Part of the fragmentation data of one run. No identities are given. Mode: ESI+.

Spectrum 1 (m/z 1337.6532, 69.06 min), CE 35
624.093;33
770.958;34
773.108;83
1037.338;50
1038.277;100
1055.919;55
1073.155;31
1079.173;39
1167.839;37
1169.335;48
1170.432;60
1267.333;73
1268.347;60
1269.374;35

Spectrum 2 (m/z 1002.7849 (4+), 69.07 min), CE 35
608.332;46
753.275;40
802.639;43
820.388;41
839.520;64
840.536;88
843.544;45
914.550;96
984.489;79
1081.189;59
1166.042;74
1214.870;65
1369.682;100
1370.463;64

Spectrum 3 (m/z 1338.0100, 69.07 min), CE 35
772.159;36
773.161;59
1036.943;40
1038.092;100
1039.240;57
1056.047;23
1082.223;47
1128.631;53
1167.221;24
1169.265;46
1170.250;35
1216.573;34
1268.312;91
1269.437;31

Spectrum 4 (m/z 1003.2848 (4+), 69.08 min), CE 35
693.333;29
914.089;53
915.173;55
1079.353;100
1081.272;98
1082.065;83
1128.401;82
1129.324;31
1166.661;66
1186.998;58
1215.590;52
1216.260;78
1370.272;25
1371.843;30

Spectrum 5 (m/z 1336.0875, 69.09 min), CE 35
624.043;60
770.944;29
790.959;41
1011.763;79
1078.693;54
1111.473;100
1152.311;44
1264.715;41

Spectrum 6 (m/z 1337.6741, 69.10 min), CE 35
771.257;35
772.219;27
773.118;39
774.265;41
914.601;30
1037.178;54
1038.078;100
1167.228;33
1169.334;43
1186.999;29
1216.937;38
1250.328;34
1268.258;61
1269.316;30

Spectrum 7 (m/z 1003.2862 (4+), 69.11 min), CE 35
840.607;16
914.466;57
1079.347;50
1080.978;100
1081.763;41
1130.612;37
1131.446;17
1132.209;22
1166.442;56
1167.317;33
1187.365;19
1215.480;24
1216.481;18
1370.974;29

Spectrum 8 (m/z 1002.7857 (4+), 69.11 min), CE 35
520.492;41
575.145;32
822.676;26
840.307;100
906.102;50
940.160;45
984.625;42
1043.931;48
1079.316;50
1081.162;94
1166.036;79
1173.886;34
1216.141;88
1301.055;42

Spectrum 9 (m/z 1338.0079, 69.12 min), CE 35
625.750;61
771.149;55
773.177;100
1036.150;59
1037.303;73
1038.204;90
1039.219;64
1081.426;59
1129.507;47
1169.203;79
1170.219;53
1216.765;45
1249.790;57
1268.322;86

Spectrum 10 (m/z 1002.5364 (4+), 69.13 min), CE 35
385.839;32
693.726;34
700.722;31
789.376;33
840.295;34
855.454;37
913.353;100
931.654;35
943.835;48
966.514;36
1068.331;24
1078.372;31
1165.979;55
1215.286;68

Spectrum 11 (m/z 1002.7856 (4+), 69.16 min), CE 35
460.443;23
566.177;15
676.393;14
773.245;47
807.929;24
840.398;100
874.355;15
914.075;15
956.442;20
1130.718;23
1165.973;28
1214.726;19
1216.000;20
1222.352;16

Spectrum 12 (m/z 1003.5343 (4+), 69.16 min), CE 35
840.964;23
915.048;24
1036.270;14
1079.699;100
1082.261;51
1083.110;20
1127.783;19
1128.826;17
1132.231;13
1166.405;23
1167.260;30
1215.504;24
1216.656;58
1370.976;14

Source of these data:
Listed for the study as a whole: Petroselinum crispum, blank sample
Mass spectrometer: LTQ-FT (Thermo Fisher Scientific)
Sample: cultivar: Paramount; treatment: greenhouse grown, 34S labeled; tissue: shoot
Data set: LC-MS analysis of parsley
